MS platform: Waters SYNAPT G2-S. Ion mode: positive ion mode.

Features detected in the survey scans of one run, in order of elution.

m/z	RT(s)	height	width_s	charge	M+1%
105.070	534	2.5e2	1	-	-
219.177	535	3.4e2	1	-	-
504.104	535	2.4e2	3	-	-
199.183	535	2.5e2	2	-	-
121.065	535	3.5e2	2	-	-
519.137	535	2.8e2	3	-	-
105.034	537	4.1e2	4	-	-
282.051	537	3.1e2	3	-	-
187.128	537	3.4e2	1	-	-
179.064	537	3.1e2	3	-	-
205.159	537	2.6e2	3	-	-
220.112	537	2.7e2	2	-	-
235.169	538	3.1e2	7	-	-
199.179	538	3.2e2	1	-	-
355.069	539	4.3e2	1	-	-
429.088	539	3.1e2	3	1	36
133.066	539	2.8e2	2	-	-
187.128	539	3.4e2	2	-	-
121.065	539	3.3e2	3	-	-
221.153	539	3.0e2	2	-	-
119.086	539	3.8e2	4	-	-
205.159	539	3.3e2	2	-	-
133.066	540	2.6e2	1	-	-
178.131	540	2.5e2	2	-	-
163.075	541	3.4e2	2	-	-
356.069	541	2.9e2	2	-	-
131.086	541	2.6e2	1	-	-
117.070	542	3.3e2	1	-	-
221.155	542	2.5e2	1	-	-
503.108	543	3.8e2	2	-	-
355.073	543	2.8e2	2	-	-
187.127	543	2.6e2	2	-	-
145.101	543	2.6e2	1	-	-
445.124	543	3.0e2	1	-	-
79.055	543	2.5e2	1	-	-
121.064	543	2.7e2	2	-	-
178.131	543	2.5e2	2	-	-
235.169	543	3.3e2	2	-	-
266.148	544	2.4e2	1	-	-
133.066	544	3.6e2	1	-	-
136.023	544	2.4e2	1	-	-
199.181	544	3.9e2	1	-	-
159.117	544	3.9e2	1	-	-
355.068	545	3.9e2	2	-	-
187.126	545	2.5e2	2	-	-
145.101	545	3.0e2	1	-	-
122.061	546	4.4e2	2	-	-
429.089	546	2.7e2	1	1	43
119.087	546	3.3e2	1	-	-
117.070	546	3.1e2	1	-	-
220.181	546	3.1e2	2	-	-
130.032	546	2.5e2	2	-	-
105.034	546	3.6e2	4	-	-
355.069	547	4.0e2	4	-	-
283.049	547	3.0e2	1	-	-
235.169	547	2.9e2	1	-	-
179.085	547	2.6e2	1	-	-
158.097	547	3.5e2	1	-	-
105.070	547	2.8e2	3	-	-
280.095	547	2.4e2	1	-	-
115.056	547	2.5e2	2	-	-
282.048	548	2.6e2	2	-	-
445.120	549	2.6e2	3	-	-
79.054	549	2.6e2	3	-	-
122.061	549	4.4e2	4	-	-
133.065	549	3.9e2	1	-	-
178.132	549	2.8e2	2	-	-
429.090	550	3.7e2	3	-	-
179.065	550	2.9e2	3	-	-
91.054	550	3.7e2	1	-	-
121.065	551	2.8e2	2	-	-
159.116	551	4.3e2	1	-	-
163.077	551	2.9e2	1	-	-
429.089	551	2.6e2	2	-	-
221.154	551	2.5e2	1	-	-
199.181	552	3.4e2	2	-	-
131.087	552	2.8e2	2	-	-
235.170	552	4.2e2	1	-	-
355.068	552	3.9e2	2	1	30
179.064	552	3.8e2	1	-	-
505.105	552	2.6e2	1	-	-
117.070	552	3.6e2	1	-	-
187.127	552	2.4e2	5	-	-
119.086	553	3.8e2	1	-	-
79.055	553	2.4e2	1	-	-
503.103	553	3.6e2	1	-	-
91.055	553	3.9e2	1	-	-
221.153	553	2.6e2	2	-	-
205.159	554	2.5e2	2	-	-
445.126	554	2.8e2	1	-	-
139.039	554	2.7e2	1	-	-
133.064	554	3.5e2	1	-	-
123.045	555	2.6e2	1	-	-
519.137	555	3.2e2	1	-	-
115.055	555	3.1e2	1	-	-
199.179	555	2.6e2	1	-	-
162.099	555	2.5e2	1	-	-
179.064	556	3.0e2	7	-	-
356.071	556	2.5e2	1	-	-
280.098	556	3.7e2	2	-	-
74.097	556	2.6e2	1	-	-
133.065	556	3.2e2	1	-	-
163.077	556	2.6e2	1	-	-
159.118	556	4.1e2	1	-	-
503.108	557	4.4e2	4	-	-
235.167	557	3.4e2	1	-	-
281.054	557	2.6e2	1	-	-
279.089	557	4.3e2	2	-	-
220.184	558	3.0e2	2	-	-
429.088	558	2.5e2	1	-	-
199.182	558	3.4e2	2	-	-
205.159	558	2.4e2	1	-	-
203.179	559	2.7e2	1	-	-
89.072	559	3.3e2	1	-	-
117.069	559	2.7e2	1	-	-
122.062	559	4.4e2	1	-	-
220.180	559	2.7e2	1	-	-
169.086	559	2.5e2	3	-	-
187.126	560	3.6e2	1	-	-
91.055	560	3.4e2	2	-	-
221.153	560	3.3e2	1	-	-
503.102	560	2.5e2	3	-	-
171.153	560	3.2e2	2	-	-
119.086	560	2.8e2	5	-	-
131.086	560	2.4e2	2	-	-
133.064	562	2.5e2	4	-	-
178.131	562	2.4e2	2	-	-
91.054	562	2.4e2	3	-	-
153.092	562	2.8e2	1	-	-
105.070	562	3.4e2	1	-	-
220.114	562	2.8e2	1	-	-
158.097	562	2.8e2	1	-	-
355.069	563	3.8e2	1	-	-
199.181	563	3.1e2	1	-	-
174.129	563	2.6e2	3	-	-
221.154	563	3.3e2	1	-	-
136.022	563	2.9e2	2	-	-
429.091	563	2.9e2	1	-	-
207.033	564	2.5e2	1	-	-
355.068	564	3.5e2	1	-	-
179.063	564	2.6e2	2	-	-
104.051	564	2.6e2	2	-	-
145.066	564	3.1e2	1	-	-
147.082	565	2.5e2	1	-	-
169.090	565	2.4e2	1	-	-
235.169	565	2.6e2	1	-	-
429.088	565	2.5e2	2	-	-
125.060	565	2.6e2	1	-	-
88.021	566	2.4e2	2	-	-
187.126	566	2.7e2	4	-	-
159.117	567	3.5e2	1	-	-
131.086	567	2.8e2	2	-	-
251.162	567	2.8e2	2	-	-
157.100	567	2.7e2	1	-	-
199.182	567	4.1e2	3	-	-
163.077	567	3.9e2	1	-	-
235.170	567	3.4e2	1	-	-
429.088	567	2.6e2	2	-	-
187.130	567	2.9e2	1	-	-
105.070	567	2.5e2	1	-	-
122.060	568	4.3e2	4	-	-
119.086	568	4.1e2	1	-	-
174.130	568	2.5e2	2	-	-
117.070	568	2.5e2	1	-	-
163.076	569	4.1e2	1	-	-
201.166	569	2.7e2	2	-	-
193.159	569	2.4e2	1	-	-
91.055	569	2.6e2	1	-	-
220.180	569	2.5e2	3	-	-
145.102	569	2.5e2	2	-	-
356.070	569	2.7e2	2	-	-
235.169	570	2.6e2	1	-	-
519.137	570	3.1e2	1	-	-
119.086	570	4.1e2	1	-	-
105.071	571	2.9e2	2	-	-
133.064	571	2.6e2	1	-	-
105.034	572	4.4e2	1	-	-
199.180	572	3.2e2	4	-	-
235.169	572	3.7e2	3	-	-
105.070	572	2.8e2	3	-	-
161.133	574	2.5e2	2	-	-
445.123	574	2.4e2	2	-	-
179.066	574	2.5e2	3	-	-
519.140	574	3.5e2	4	-	-
187.126	574	3.1e2	7	-	-
173.133	574	2.7e2	2	-	-
280.097	575	2.5e2	2	-	-
199.182	575	2.5e2	1	-	-
109.065	575	2.4e2	2	-	-
145.102	575	2.5e2	2	-	-
119.086	576	4.2e2	5	-	-
341.015	576	2.7e2	1	-	-
174.129	576	2.6e2	1	-	-
117.070	576	2.6e2	2	-	-
178.131	577	3.3e2	1	-	-
280.097	577	2.6e2	1	-	-
235.168	577	3.2e2	1	-	-
220.180	577	3.0e2	1	-	-
136.022	577	2.6e2	1	-	-
429.091	577	3.7e2	1	-	-
133.064	577	2.5e2	2	-	-
130.031	578	2.5e2	2	-	-
355.069	578	4.2e2	1	-	-
105.070	578	2.6e2	1	-	-
429.087	578	2.8e2	1	-	-
117.070	578	3.0e2	1	-	-
205.162	579	3.2e2	1	-	-
503.106	579	4.0e2	2	-	-
281.048	579	3.9e2	2	-	-
109.101	579	2.9e2	1	-	-
133.066	579	2.8e2	1	-	-
163.076	580	3.6e2	1	-	-
429.087	580	4.2e2	2	1	30
280.096	580	2.5e2	1	-	-
356.070	580	2.7e2	1	-	-
187.126	580	2.5e2	1	-	-
179.063	581	3.3e2	2	-	-
235.169	581	2.8e2	3	-	-
169.085	581	2.9e2	2	-	-
105.035	581	2.9e2	2	-	-
205.159	581	3.2e2	1	-	-
121.065	581	2.6e2	1	-	-
187.126	582	2.5e2	3	-	-
504.108	582	2.7e2	2	-	-
178.132	582	2.7e2	1	-	-
104.050	582	2.4e2	3	-	-
163.076	583	4.0e2	2	-	-
133.065	583	3.8e2	1	-	-
235.169	583	3.6e2	2	-	-
105.071	584	2.9e2	1	-	-
430.091	584	2.4e2	1	-	-
179.064	584	3.9e2	4	-	-
159.116	584	3.4e2	2	-	-
91.054	585	2.7e2	3	-	-
119.086	585	2.8e2	2	-	-
121.064	586	3.0e2	4	-	-
133.102	586	2.6e2	3	-	-
187.127	587	2.4e2	4	-	-
133.065	587	2.8e2	1	-	-
355.066	587	3.2e2	3	-	-
213.160	587	2.5e2	1	-	-
179.065	587	2.9e2	2	-	-
117.070	587	2.6e2	1	-	-
220.177	587	2.5e2	1	-	-
121.102	588	2.5e2	1	-	-
355.071	588	3.8e2	2	-	-
429.087	588	2.9e2	2	-	-
199.181	588	2.9e2	1	-	-
79.054	588	2.5e2	1	-	-
105.034	588	4.0e2	1	-	-
163.077	588	2.8e2	1	-	-
105.070	589	2.8e2	2	-	-
163.112	589	2.6e2	2	-	-
131.088	589	2.8e2	1	-	-
235.169	589	2.6e2	1	-	-
187.128	589	2.8e2	1	-	-
133.066	590	2.9e2	2	-	-
77.039	590	2.7e2	1	-	-
117.070	590	3.2e2	2	-	-
159.116	590	3.3e2	2	-	-
356.067	590	2.5e2	2	-	-
281.051	591	4.4e2	3	-	-
220.182	591	2.8e2	1	-	-
145.101	591	2.7e2	1	-	-
235.174	591	3.2e2	1	-	-
355.072	591	2.8e2	2	-	-
163.076	592	3.8e2	3	-	-
223.066	592	2.9e2	1	-	-
504.103	592	2.8e2	2	-	-
174.127	592	2.5e2	1	-	-
505.104	592	2.6e2	1	-	-
117.070	593	2.4e2	1	-	-
119.086	593	3.2e2	1	-	-
179.065	594	3.1e2	1	-	-
163.076	594	3.0e2	2	-	-
130.030	594	2.4e2	1	-	-
220.178	594	2.9e2	1	-	-
173.133	594	2.7e2	2	-	-
133.064	594	2.5e2	1	-	-
159.116	595	3.1e2	2	-	-
221.153	595	2.8e2	2	-	-
179.064	595	3.7e2	1	-	-
503.104	596	4.4e2	1	1	34
187.125	596	2.7e2	1	-	-
162.056	596	2.4e2	1	-	-
178.132	596	2.9e2	1	-	-
207.034	596	3.2e2	1	-	-
281.049	596	3.4e2	1	-	-
220.181	597	3.9e2	3	-	-
159.118	597	2.5e2	1	-	-
280.096	597	3.5e2	2	-	-
187.127	597	3.1e2	1	-	-
504.109	599	2.7e2	2	-	-
133.066	599	2.7e2	3	-	-
79.055	599	2.6e2	3	-	-
199.180	599	2.9e2	3	-	-
178.133	599	2.4e2	3	-	-
371.098	599	2.4e2	1	-	-
139.040	600	2.7e2	1	-	-
187.126	600	3.8e2	1	-	-
220.178	600	3.8e2	1	-	-
72.045	600	2.8e2	1	-	-
174.130	601	3.1e2	1	-	-
121.065	601	3.1e2	2	-	-
205.160	601	3.8e2	1	-	-
281.053	601	3.8e2	2	-	-
91.054	601	3.2e2	1	-	-
163.075	602	2.8e2	2	-	-
199.181	602	2.4e2	2	-	-
130.033	602	2.8e2	1	-	-
178.131	602	2.7e2	1	-	-
158.096	603	2.6e2	1	-	-
179.063	603	2.7e2	3	-	-
178.131	603	3.8e2	1	-	-
266.148	603	3.5e2	2	-	-
179.066	604	2.4e2	2	-	-
105.033	604	4.3e2	1	-	-
159.115	604	2.8e2	1	-	-
505.109	604	2.6e2	1	-	-
133.065	604	2.9e2	1	-	-
171.101	604	2.4e2	2	-	-
221.153	605	2.4e2	1	-	-
119.086	605	3.4e2	1	-	-
355.067	605	3.4e2	1	-	-
187.127	605	2.9e2	1	-	-
179.064	605	3.5e2	1	-	-
157.100	605	2.7e2	1	-	-
169.089	605	2.7e2	1	-	-
159.117	606	3.6e2	1	-	-
235.169	606	3.4e2	1	-	-
163.076	606	2.8e2	1	-	-
117.071	606	2.8e2	1	-	-
178.131	606	2.6e2	1	-	-
199.181	606	3.4e2	1	-	-
187.127	606	3.1e2	1	-	-
133.066	606	2.9e2	1	-	-
91.055	606	2.4e2	1	-	-
282.051	607	2.5e2	2	-	-
183.099	607	2.5e2	1	-	-
121.065	607	3.2e2	1	-	-
355.070	607	4.0e2	2	-	-
220.181	607	2.5e2	1	-	-
109.102	607	2.4e2	2	-	-
445.119	607	2.7e2	1	-	-
505.113	607	3.8e2	1	-	-
89.072	608	2.9e2	1	-	-
123.045	608	2.7e2	2	-	-
187.126	608	3.2e2	1	-	-
503.111	608	2.9e2	1	-	-
159.118	608	2.9e2	2	-	-
221.154	608	2.6e2	2	-	-
503.105	608	4.2e2	2	-	-
119.086	608	3.7e2	4	-	-
429.090	609	3.4e2	4	1	44
187.149	609	2.7e2	3	-	-
235.170	609	2.7e2	4	-	-
199.180	609	4.0e2	3	-	-
79.054	611	4.0e2	2	-	-
136.022	611	2.8e2	3	-	-
207.034	611	2.6e2	3	-	-
105.071	612	2.9e2	2	-	-
504.107	612	2.9e2	1	-	-
119.086	612	3.6e2	1	-	-
199.183	612	3.4e2	2	-	-
77.039	613	2.6e2	4	-	-
158.097	613	3.5e2	1	-	-
429.090	613	2.8e2	1	-	-
131.086	614	3.5e2	1	-	-
187.127	614	2.5e2	1	-	-
503.107	614	3.4e2	3	-	-
355.070	614	4.0e2	1	-	-
203.087	614	2.4e2	1	-	-
504.108	615	2.4e2	2	-	-
121.066	615	3.1e2	1	-	-
221.153	615	2.6e2	1	-	-
161.132	615	2.8e2	1	-	-
280.097	616	2.5e2	1	-	-
217.100	616	2.4e2	1	-	-
282.052	616	2.8e2	1	-	-
174.128	616	2.5e2	1	-	-
235.170	616	3.6e2	2	-	-
122.060	616	3.3e2	2	-	-
503.113	616	3.2e2	1	1	47
199.181	616	3.1e2	1	-	-
121.065	617	3.3e2	1	-	-
131.086	617	2.5e2	1	-	-
187.127	617	2.4e2	3	-	-
133.065	618	2.6e2	2	-	-
79.055	618	2.6e2	1	-	-
280.093	618	2.5e2	2	-	-
504.105	618	2.4e2	4	-	-
355.070	619	3.8e2	4	-	-
281.048	619	3.4e2	2	-	-
429.088	619	2.7e2	2	-	-
280.097	619	2.4e2	3	-	-
158.096	619	2.5e2	1	-	-
445.125	620	2.4e2	1	-	-
235.170	621	3.4e2	2	-	-
122.061	621	3.8e2	2	-	-
179.064	621	2.5e2	2	-	-
